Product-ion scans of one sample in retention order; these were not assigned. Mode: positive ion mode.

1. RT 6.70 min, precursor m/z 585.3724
133.0833:7;144.0724:3;175.0965:3;177.1116:7;188.1049:6;199.0959:3;
239.1519:4;283.1678:5;301.1468:3;309.1948:3;331.1573:3;361.1271:6;
362.1281:3;363.1234:3;365.1419:3;483.2713:3;558.0164:3;582.2436:22;
583.1926:4;583.2409:13;583.3334:6;585.3677:100

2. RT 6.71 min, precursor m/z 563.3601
133.0862:12;163.0846:2;164.0804:2;166.0885:2;175.1022:2;176.0968:2;
177.1099:9;178.1173:2;184.0770:2;188.1094:3;210.1112:2;221.1348:4;
283.1721:4;305.1572:2;333.1836:2;383.3365:4;525.2941:2;547.3485:3;
561.3163:3;561.3474:3;561.4043:6;563.3564:100

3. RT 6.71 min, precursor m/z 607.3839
133.0880:23;144.0809:9;166.0937:6;177.1131:23;184.0733:6;188.0949:6;
221.1399:10;232.1153:7;283.1757:7;289.1550:6;303.1334:6;309.1815:9;
319.2164:6;321.2306:8;325.2032:6;365.1355:9;366.1270:6;419.2094:7;
541.3475:7;605.3833:26;605.4282:14;607.3893:100

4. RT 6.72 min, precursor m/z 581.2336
124.0786:2;133.0868:4;155.0135:3;177.1124:5;184.0698:2;239.0903:3;
243.0998:5;261.0791:2;261.1111:13;262.1100:3;333.1898:3;361.1246:53;
362.1236:15;363.1271:4;365.1308:3;459.1947:21;460.1958:6;569.3207:2;
578.3789:2;579.3252:3;579.3579:3;581.2346:100

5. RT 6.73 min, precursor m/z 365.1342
103.0545:5;107.0864:5;111.1169:4;147.1196:4;193.0878:4;207.0609:7;
243.0964:10;251.0908:6;363.2635:4;365.1319:100

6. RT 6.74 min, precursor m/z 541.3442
133.0849:5;144.0773:3;166.0879:1;177.1121:4;178.1158:1;184.0784:1;
188.1004:2;221.1390:2;279.2001:1;283.1775:1;289.1634:1;309.1958:1;
333.1862:1;375.1935:1;481.2594:1;525.2687:1;538.3539:1;538.8317:1;
539.2483:1;539.3123:1;539.3518:2;541.3436:100

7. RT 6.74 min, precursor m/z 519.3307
133.0870:2;144.0733:2;166.0918:2;177.1138:4;184.0718:1;188.1014:2;
210.1172:1;221.1420:1;283.1706:1;289.1663:1;333.1852:1;481.2509:1;
501.2671:1;507.2849:1;516.3311:1;517.3003:1;517.3754:1;519.3300:100

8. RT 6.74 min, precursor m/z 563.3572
117.0932:4;133.0837:7;144.0800:7;177.0744:3;177.1096:9;184.0777:3;
188.0986:3;221.1360:4;283.1766:5;287.1350:3;289.1631:5;309.1821:6;
331.1628:3;333.1954:8;335.1967:4;461.2648:5;497.3255:3;505.2779:3;
524.2562:2;560.3453:3;561.3450:12;563.3527:100

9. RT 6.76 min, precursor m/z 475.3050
133.0867:4;144.0786:1;163.0732:1;177.1114:2;188.1025:1;210.1152:1;
217.1086:1;221.1412:1;283.1710:1;289.1602:1;333.1920:1;437.2384:1;
463.2510:1;472.2979:1;472.7947:1;475.3047:100

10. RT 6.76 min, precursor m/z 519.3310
133.0605:1;133.0845:6;135.1208:1;144.0773:2;166.0918:1;177.1135:5;
184.0513:1;184.0757:3;188.1024:2;210.1197:1;221.1384:3;283.1728:2;
289.1640:1;331.1690:1;339.2867:1;453.2912:2;459.2421:1;481.2434:1;
516.3152:2;517.3140:1;517.3539:1;519.3301:100

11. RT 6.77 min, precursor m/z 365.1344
121.0999:9;163.0766:8;199.9879:7;243.1060:11;329.2085:7;365.1359:100

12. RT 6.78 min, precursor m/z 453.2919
102.0693:1;131.0719:1;133.0874:5;135.0061:1;135.0982:1;144.0797:1;
177.1111:4;184.0667:1;195.1261:1;217.1058:1;221.1379:2;283.1783:1;
289.1571:1;333.1892:1;362.1921:1;419.2238:1;437.2363:3;450.2675:1;
450.7901:1;451.2600:1;451.3001:1;453.2900:100

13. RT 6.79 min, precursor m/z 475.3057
133.0844:5;144.0787:1;163.0774:2;166.0866:1;177.1120:4;178.1263:1;
188.1025:3;217.1039:1;221.1401:1;283.1777:2;289.1605:1;333.1883:1;
377.2127:1;437.2454:1;438.2327:1;463.2516:1;472.3075:2;472.7997:1;
473.3447:1;475.3043:100

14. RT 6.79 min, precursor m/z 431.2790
133.0853:11;166.0934:2;177.1115:9;221.1405:3;283.1757:2;284.1951:2;
289.1625:2;333.1895:2;337.1696:1;337.6744:2;344.9817:1;355.2237:1;
365.1460:1;393.2089:4;413.3680:1;428.2731:2;428.7769:3;429.2861:1;
429.3145:1;431.2774:100

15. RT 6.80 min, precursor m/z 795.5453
795.5444:100

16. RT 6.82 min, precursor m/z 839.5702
133.0878:1;184.0730:2;636.3995:1;707.4880:1;708.4868:1;835.6333:1;
839.5708:100

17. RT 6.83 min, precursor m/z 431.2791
119.0579:50;133.0783:98;139.0763:50;184.0878:63;221.1406:74;226.9550:62;
227.1188:51;227.1488:53;259.1702:56;273.1286:50;331.1587:59;332.2975:55;
344.9774:56;346.9727:51;365.0760:53;365.1088:53;429.2728:100

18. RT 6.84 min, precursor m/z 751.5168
184.0686:1;751.5174:100

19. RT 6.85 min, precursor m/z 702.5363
131.0718:9;133.0860:100;134.0910:10;175.0990:6;177.0703:5;177.1109:64;
178.1160:6;179.1227:7;184.0754:40;221.1385:14;239.1396:4;363.2485:5;
365.1403:14;371.2251:4;459.2548:5;503.3056:22;504.3112:5;505.3029:4;
699.3813:5;699.4304:8;700.4310:5;702.5294:6

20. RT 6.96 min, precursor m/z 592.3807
133.0888:12;144.0794:9;163.0792:15;165.0973:6;166.0917:6;177.1082:18;
188.1121:7;210.1180:6;221.1404:12;254.1498:7;261.1066:9;283.1716:8;
307.2163:11;308.2273:7;337.1006:11;342.1749:6;375.1397:32;473.2140:14;
589.3446:15;590.4078:6;590.4297:7;592.3746:100

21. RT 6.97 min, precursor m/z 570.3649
105.0349:2;133.0865:21;144.0757:2;163.0635:4;163.0805:5;164.0832:2;
175.0947:2;177.1177:10;184.0770:2;188.0964:5;210.1141:3;221.1392:5;
276.1454:3;283.1332:2;283.1630:4;327.1987:2;349.2032:2;371.2247:4;
567.3755:6;568.2850:2;568.3672:4;570.3669:100

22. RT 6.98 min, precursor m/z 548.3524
104.1078:2;133.0889:9;144.0787:2;166.0880:4;177.1142:7;178.1166:2;
184.0676:4;187.1222:2;188.0963:3;221.1365:3;227.1257:2;232.1272:3;
251.1566:2;261.1303:2;283.1696:4;331.1734:2;337.1918:2;349.2012:2;
525.2890:2;545.3566:2;546.3453:3;548.3550:100

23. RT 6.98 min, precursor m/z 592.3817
133.0623:5;133.0871:8;135.0072:6;144.0807:6;166.0927:5;177.1117:15;
188.1038:5;210.1269:5;211.0973:5;305.2149:4;333.1797:5;375.1377:20;
375.2054:4;377.1978:4;473.2314:7;526.8394:4;569.2928:5;574.3870:5;
589.4152:5;590.3520:7;590.3907:5;592.3765:100

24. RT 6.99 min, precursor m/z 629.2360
105.0288:1;163.0741:4;189.0211:1;261.0573:2;261.1087:50;262.1150:5;
287.0867:1;365.1322:1;409.0612:3;409.1241:30;410.1239:7;411.1290:1;
449.1650:3;507.2021:14;508.1995:4;629.2342:100

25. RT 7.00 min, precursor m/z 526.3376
104.1007:1;133.0863:4;144.0771:2;155.0056:1;166.0913:2;177.0855:1;
177.1138:5;184.0779:3;188.1043:1;210.1110:2;221.1420:1;261.1270:1;
283.1742:1;289.1641:1;333.1926:1;341.3014:3;342.2991:1;437.2246:1;
481.2432:1;523.3361:2;524.3702:1;526.3392:100

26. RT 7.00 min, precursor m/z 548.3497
102.0674:1;133.0858:6;144.0781:2;166.0878:1;175.0972:1;177.1136:4;
178.1168:1;184.0794:2;188.0996:3;221.1390:2;283.1631:2;284.1710:1;
289.1583:1;305.1604:1;377.2067:1;440.2584:1;450.7424:1;479.2281:1;
525.3043:1;545.3804:1;546.3481:1;548.3506:100

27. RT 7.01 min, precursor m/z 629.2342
105.0336:1;163.0720:3;189.0151:2;261.1079:45;262.1133:5;287.0869:2;
385.1574:1;409.1234:27;410.1257:6;411.1352:1;507.0880:1;507.1997:14;
508.2003:4;629.2338:100

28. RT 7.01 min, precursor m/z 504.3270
133.0858:4;134.0891:1;144.0739:1;177.1116:3;178.1116:1;188.1035:2;
221.1223:1;221.1410:1;239.1404:1;289.1664:1;463.2472:1;481.2515:1;
501.3083:1;501.3408:1;502.3341:1;504.3257:100

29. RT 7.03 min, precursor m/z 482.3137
95.0905:1;133.0677:1;133.0864:4;134.0891:1;144.0803:1;166.0890:1;
177.1080:2;184.0760:1;188.1028:1;221.1381:1;261.1181:1;283.1707:1;
289.1571:1;331.1794:1;359.1893:1;415.2110:1;437.2376:1;479.2965:1;
479.8118:1;482.3123:100

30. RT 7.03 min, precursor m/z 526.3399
104.1092:1;133.0870:5;139.1188:1;144.0795:1;155.0987:1;177.1102:3;
178.1130:3;184.0752:2;188.1076:2;217.0985:1;221.1310:2;261.1260:1;
283.1636:1;333.1743:1;341.2731:2;341.3049:3;377.2246:1;460.7998:2;
463.2631:1;523.3178:2;524.3464:2;526.3365:100

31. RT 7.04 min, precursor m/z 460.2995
133.0864:4;144.0807:1;166.0924:1;177.1142:5;178.1118:1;203.1318:1;
221.1110:1;221.1322:1;239.1335:1;283.1705:1;289.1574:1;331.1571:1;
375.1906:1;437.2341:3;458.2850:1;458.4378:1;460.2979:100

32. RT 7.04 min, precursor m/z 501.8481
133.0874:46;166.0658:15;166.0837:19;177.1134:100;221.1384:45;239.1487:17;
261.1375:20;283.1752:32;287.1465:18;289.1529:16;309.1876:14;331.1750:14;
333.1880:20;375.1987:19;377.2091:15;437.2450:16;481.2596:17;499.3785:27

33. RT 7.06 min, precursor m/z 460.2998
133.0874:4;134.0887:1;144.0779:1;166.0885:1;177.1115:3;221.1397:1;
283.1790:1;289.1622:1;333.1835:1;359.6865:1;437.2341:2;438.2499:1;
457.2957:1;458.3094:1;460.2993:100

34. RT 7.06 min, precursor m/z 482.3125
133.0641:1;133.0850:4;134.0918:1;144.0789:2;161.1337:1;166.0867:1;
177.1086:5;210.1208:1;221.1327:2;232.1420:1;239.1508:1;283.1671:1;
289.1537:2;353.2776:1;365.1244:1;425.2685:1;437.2260:1;464.2590:1;
479.3105:2;479.3448:1;480.3096:2;482.3108:100

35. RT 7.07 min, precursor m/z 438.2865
95.0891:1;98.0698:1;113.0592:1;133.0581:2;133.0873:6;139.0767:2;
144.0610:2;177.1138:8;178.1144:2;184.0705:1;217.1117:1;221.1400:2;
283.1625:2;309.1960:2;333.1840:1;379.2222:2;391.2144:1;393.2031:1;
435.2932:1;435.7765:2;436.2530:1;438.2854:100

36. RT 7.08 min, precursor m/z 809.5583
184.0746:1;809.5580:100

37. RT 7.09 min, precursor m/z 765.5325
421.2316:1;765.5322:100

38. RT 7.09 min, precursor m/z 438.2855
133.0804:8;155.0164:4;160.9861:3;169.1414:3;173.1313:3;174.1266:3;
175.0853:3;177.1116:10;184.0792:8;283.1597:3;289.1662:4;305.2276:3;
339.2867:4;347.1508:4;376.1943:3;391.2249:4;399.2831:3;435.2109:4;
435.2718:5;436.3264:4;438.2844:100

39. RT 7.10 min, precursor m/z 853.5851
133.0889:1;184.0741:1;365.1409:1;721.5071:1;851.5070:1;851.5503:1;
853.5867:100

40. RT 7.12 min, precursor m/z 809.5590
133.0878:1;184.0746:3;353.2670:3;354.2651:1;411.3626:1;807.4824:1;
809.5602:100

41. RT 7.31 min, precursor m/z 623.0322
269.9282:6;287.9344:6;289.9427:7;291.9373:6;329.9562:6;331.9514:13;
351.9534:9;353.9592:6;393.9705:23;395.9680:11;413.9757:13;415.9707:10;
455.9812:21;457.9821:11;475.9946:22;477.9850:45;539.9084:7;540.0083:100;
540.9942:11;558.0178:35;559.0187:7;623.0291:96

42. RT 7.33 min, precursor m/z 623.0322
269.9381:5;287.9489:7;289.9394:10;290.9282:5;291.9334:6;329.9565:5;
331.9562:12;351.9602:9;391.9798:6;393.9684:20;413.9756:16;415.9739:14;
455.9885:18;475.9890:20;477.9117:5;477.9833:30;539.8953:5;540.0029:100;
541.0057:16;558.0153:33;621.3903:5;623.0269:97

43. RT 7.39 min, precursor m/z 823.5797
139.0702:5;184.0744:49;185.0761:5;246.2016:5;347.2585:6;349.2671:5;
355.2346:4;365.1411:6;421.1596:5;421.2227:10;422.2393:5;423.1809:4;
478.8018:5;481.3097:6;481.3495:5;483.3478:6;598.9192:5;729.3439:4;
819.4569:4;820.4803:6;821.5111:11;823.5767:100

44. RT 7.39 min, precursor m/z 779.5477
98.1010:3;107.0853:3;146.9835:16;165.1278:3;184.0231:5;184.0717:100;
185.0794:8;325.2224:3;404.9086:3;421.2211:4;437.1958:3;467.3611:3;
495.3330:3;573.4827:4;595.4463:5;596.4274:4;597.4759:3;719.4766:3;
720.4932:4;777.4744:5;777.5162:5;779.5513:64

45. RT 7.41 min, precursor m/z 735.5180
141.0879:2;174.1424:3;184.0723:25;226.1415:3;226.9507:2;227.1329:3;
244.1468:3;270.9668:4;321.1369:3;331.2137:3;333.1932:3;365.1315:4;
367.2081:3;369.1955:3;421.2274:21;422.2275:3;547.3513:4;667.3357:3;
679.4037:8;732.4755:4;733.4589:5;735.5195:100

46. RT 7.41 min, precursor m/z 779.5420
146.9814:10;184.0219:5;184.0742:100;185.0734:6;223.1229:3;226.9464:2;
283.0279:3;337.1027:2;365.1371:3;367.1457:4;379.2747:3;421.2320:4;
437.1882:3;573.4771:3;595.4647:9;596.4861:3;599.5137:3;719.4470:6;
720.4584:2;777.4599:4;777.5102:5;779.5507:30

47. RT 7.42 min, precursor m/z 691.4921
95.0907:3;111.0450:3;173.0997:3;177.1242:4;184.0565:4;203.1267:2;
203.1700:3;216.9285:4;245.0828:2;347.2019:3;349.2403:4;351.1972:2;
365.1028:3;365.1319:4;379.2867:3;396.8517:2;421.2450:3;422.2237:2;
688.4108:3;689.3868:3;689.4702:6;691.4905:100

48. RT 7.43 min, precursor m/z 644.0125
111.0894:49;125.1016:49;133.0882:57;149.1104:41;163.1049:43;184.0716:53;
203.1055:51;223.1754:43;255.0596:42;257.1507:42;275.1894:77;323.9139:51;
365.1044:55;365.1458:100;366.1085:54;366.1473:55;433.2208:43;642.4205:45

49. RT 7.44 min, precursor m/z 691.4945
133.1042:3;159.1110:3;184.0752:11;194.9981:3;216.9136:3;245.2258:3;
346.2186:3;365.1314:10;365.2671:4;462.3043:3;661.4568:3;689.3503:3;
689.4196:7;691.4935:100

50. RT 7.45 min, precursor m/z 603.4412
107.0519:2;119.0926:2;147.1102:3;157.9856:2;184.0825:2;193.1492:3;
211.1270:2;221.0600:2;234.0812:2;237.1576:2;259.1085:2;261.1153:3;
299.1259:3;337.0949:2;345.2082:2;421.2589:2;587.4484:2;601.2755:3;
601.4142:3;603.4383:100

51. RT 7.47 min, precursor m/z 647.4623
133.1051:4;184.0795:7;185.0699:4;217.2047:4;261.1523:4;267.1587:5;
282.2783:4;319.2372:4;333.2036:9;333.2483:5;335.1201:8;335.2568:23;
337.0976:11;357.2880:4;365.1401:10;369.2139:4;645.3682:6;645.4570:6;
647.4704:100

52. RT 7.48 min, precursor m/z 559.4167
107.0872:3;121.1020:3;131.0872:3;185.1386:3;189.1118:3;216.9243:3;
220.9399:3;261.1449:8;301.2088:9;302.1508:3;313.2663:3;404.1274:4;
404.1634:5;405.1423:7;405.1731:5;406.1740:5;407.1536:3;464.2069:3;
556.1788:6;557.1871:3;557.4000:3;559.4174:100

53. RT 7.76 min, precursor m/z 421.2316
95.0873:4;102.0964:7;141.0882:10;146.9855:58;148.0810:5;151.1434:5;
163.1163:5;164.9950:5;203.0122:5;203.0394:28;221.0554:88;222.0686:8;
241.1738:5;269.2366:5;277.2133:5;321.0641:11;321.1415:99;322.1360:14;
388.2803:8;419.3036:9;421.2282:100

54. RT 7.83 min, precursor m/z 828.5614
121.1070:9;141.0771:6;146.9799:26;184.0746:100;193.9533:6;203.0460:5;
216.9200:6;259.1681:6;337.1299:5;393.2343:5;421.2309:12;513.2378:5;
623.5163:7;624.4431:7;624.4991:8;645.3629:6;645.4876:29;646.4852:29;
647.4852:8;769.4789:27;770.5049:12;825.5551:5

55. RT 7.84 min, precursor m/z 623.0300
269.9428:7;287.9530:6;289.9442:14;329.9592:10;331.9525:8;351.9598:8;
373.9653:8;393.9670:19;413.9781:14;415.9726:13;455.9875:14;457.9954:8;
475.9865:18;477.9877:32;478.9789:7;539.8962:6;540.0086:100;541.0068:10;
558.0181:28;621.4163:11;621.4542:7;623.0342:68

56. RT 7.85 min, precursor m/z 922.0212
95.0886:4;184.0700:4;200.9536:9;226.9536:5;235.1734:3;263.1988:3;
299.1533:4;321.1433:3;333.2021:4;378.9075:3;403.2959:4;421.2475:4;
422.2291:3;434.8359:3;465.2659:3;465.3105:3;640.5025:3;789.9955:3;
919.6146:4;922.0111:100

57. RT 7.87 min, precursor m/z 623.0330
287.9544:11;289.9425:12;291.9438:9;331.9462:16;351.9496:13;393.9679:34;
395.9690:8;411.9830:9;413.9703:15;415.9686:19;455.9416:9;455.9848:25;
457.9832:10;475.9541:10;475.9933:31;477.9880:48;478.9774:8;540.0067:98;
541.0157:21;558.0090:60;621.4223:11;623.0294:100

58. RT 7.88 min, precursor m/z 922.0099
184.0676:8;226.9438:7;264.2731:3;270.9757:4;320.8778:3;339.9229:4;
387.2551:5;421.2414:5;433.1042:4;461.3407:4;677.9826:4;746.5020:4;
779.5858:4;919.5081:4;919.6005:14;922.0192:100

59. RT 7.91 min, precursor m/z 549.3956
104.1102:8;107.0872:10;112.9937:6;133.0963:6;135.0043:7;184.0765:8;
211.0893:8;226.1208:5;226.9484:6;249.1424:100;250.1472:7;304.1497:6;
323.2538:8;413.2964:7;547.3715:16

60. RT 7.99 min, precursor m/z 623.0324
125.9874:8;289.9453:7;291.9439:8;331.9524:14;349.9666:7;351.9593:12;
353.9500:9;373.9586:9;393.9715:28;413.9759:10;415.9476:10;415.9780:11;
455.9861:15;457.9838:8;475.9896:23;477.9846:33;478.9921:7;540.0042:100;
541.0051:8;558.0165:30;621.4138:9;623.0335:84

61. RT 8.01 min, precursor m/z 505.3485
169.0924:2;211.0757:3;211.1004:2;212.0962:2;218.1391:2;225.1098:7;
249.1171:4;329.2491:2;418.9684:2;489.2332:2;503.3158:3;503.3594:5;
505.3494:100

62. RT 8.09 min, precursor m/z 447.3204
152.0464:2;165.1342:2;166.0980:2;177.0048:2;215.0372:2;445.3498:3;
447.3230:100

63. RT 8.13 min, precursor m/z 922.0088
175.0165:4;184.0761:6;200.9563:3;226.9539:4;227.1277:3;268.0074:3;
325.0013:5;365.1353:4;421.2250:14;422.2357:6;437.3059:3;439.1713:3;
523.3603:7;524.3751:4;599.4921:4;654.8992:3;722.4337:4;804.5878:6;
805.5844:3;919.5334:3;919.6227:5;922.0159:100

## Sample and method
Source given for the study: animalia
Acquired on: maXis
Preparation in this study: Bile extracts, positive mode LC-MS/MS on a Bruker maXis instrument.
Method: positive mode LC-MS/MS, maXis
Material: bile
Dataset: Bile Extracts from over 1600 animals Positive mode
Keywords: Bile Acids, Animals, Bile Salts
MassIVE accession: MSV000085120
